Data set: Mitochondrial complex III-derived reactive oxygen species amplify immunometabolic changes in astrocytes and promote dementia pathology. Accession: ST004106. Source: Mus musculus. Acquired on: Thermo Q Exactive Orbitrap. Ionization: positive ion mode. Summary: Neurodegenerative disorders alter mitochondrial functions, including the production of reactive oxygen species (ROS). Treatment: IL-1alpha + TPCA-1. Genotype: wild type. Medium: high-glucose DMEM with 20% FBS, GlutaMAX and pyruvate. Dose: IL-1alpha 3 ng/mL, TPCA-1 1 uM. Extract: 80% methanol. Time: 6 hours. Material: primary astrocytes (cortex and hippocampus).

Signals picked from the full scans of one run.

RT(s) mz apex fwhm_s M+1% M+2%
583 165.065 5.0e4 21 - -
583 98.983 4.9e4 6 - -
583 370.611 4.1e4 6 - -
585 280.104 2.7e5 19 - -
585 231.573 1.9e5 20 25 -
585 331.591 1.9e5 8 46 -
585 251.088 1.9e5 17 - -
585 124.999 1.8e5 5 - -
585 213.098 1.6e5 14 - -
585 342.097 1.4e5 17 - -
585 426.624 1.3e5 8 60 -
585 205.118 8.9e4 12 - -
585 573.158 8.7e4 8 34 65
585 335.094 7.8e4 7 - -
585 496.119 7.6e4 14 - -
585 283.099 6.6e4 6 - -
585 202.051 6.0e4 8 - -
585 648.203 5.8e4 6 - -
585 71.072 5.2e4 5 - -
586 520.163 2.2e5 16 35 -
586 270.594 1.8e5 16 - -
586 491.179 1.7e5 8 - -
586 329.067 1.6e5 8 51 -
586 378.056 1.4e5 8 - -
586 440.134 1.3e5 11 63 -
586 600.177 1.1e5 12 - -
586 343.074 1.1e5 8 - -
586 374.638 7.2e4 7 - -
587 181.570 3.9e5 19 20 -
587 298.063 2.2e5 22 - -
587 341.102 2.0e5 17 - -
587 300.592 1.7e5 17 - -
587 556.174 1.3e5 13 - -
587 568.685 1.2e5 7 - -
587 98.983 1.2e5 12 - -
587 70.021 1.1e5 22 - -
587 251.589 1.1e5 8 - -
587 635.157 9.8e4 11 - -
587 405.634 8.8e4 11 - -
587 460.142 7.0e4 10 - -
587 545.180 5.9e4 7 - -
587 145.049 5.6e4 13 - -
587 222.097 5.2e4 11 - -
587 248.169 4.9e4 47 - -
588 539.199 4.0e5 12 - -
588 408.630 3.9e5 13 57 -
588 783.800 2.4e5 10 - -
588 284.106 1.8e5 14 - -
588 446.158 1.4e5 21 - -
588 486.220 1.2e5 17 - -
588 538.681 1.1e5 6 - -
588 554.171 1.1e5 6 - -
588 697.235 1.0e5 8 - -
588 361.209 9.1e4 8 - -
588 620.722 8.6e4 10 - -
588 170.062 8.5e4 16 - -
588 182.568 8.2e4 14 - -
588 252.589 7.3e4 12 - -
588 602.717 7.0e4 8 - -
588 446.634 6.4e4 8 - -
588 131.547 3.3e4 7 - -
589 124.999 4.3e5 12 - -
589 537.697 3.9e5 8 - -
589 258.083 2.4e5 10 - -
589 555.175 1.4e5 10 - -
589 683.727 1.2e5 7 - -
589 458.126 1.1e5 6 - -
589 830.259 1.1e5 13 - -
589 370.110 1.0e5 8 - -
589 71.072 9.3e4 8 - -
589 794.797 8.6e4 7 - -
589 668.238 8.6e4 7 - -
589 283.110 8.4e4 8 - -
589 166.026 5.1e4 8 - -
589 725.239 4.6e4 17 - -
589 378.068 4.3e4 19 - -
591 586.173 2.4e5 12 74 -
591 286.070 9.4e4 6 - -
591 530.190 9.3e4 13 - -
591 102.091 8.1e4 165 - -
591 140.034 3.5e4 14 - -
592 336.087 3.2e5 16 - -
592 297.069 3.1e5 23 - -
592 98.071 2.4e5 14 - -
592 362.083 2.2e5 16 - -
592 86.060 2.2e5 54 - -
592 714.725 1.7e5 8 54 -
592 358.456 1.6e5 12 70 -
592 597.202 1.5e5 13 - -
592 772.314 1.4e5 6 - -
592 72.748 1.3e5 8 - -
592 474.165 1.3e5 8 - -
592 503.189 1.2e5 10 - -
592 386.145 1.2e5 16 - -
592 669.267 1.1e5 7 - -
592 469.197 8.7e4 11 - -
592 72.804 7.7e4 7 - -
592 72.747 5.6e4 8 - -
592 296.056 5.3e4 12 - -
592 163.129 4.6e4 11 - -
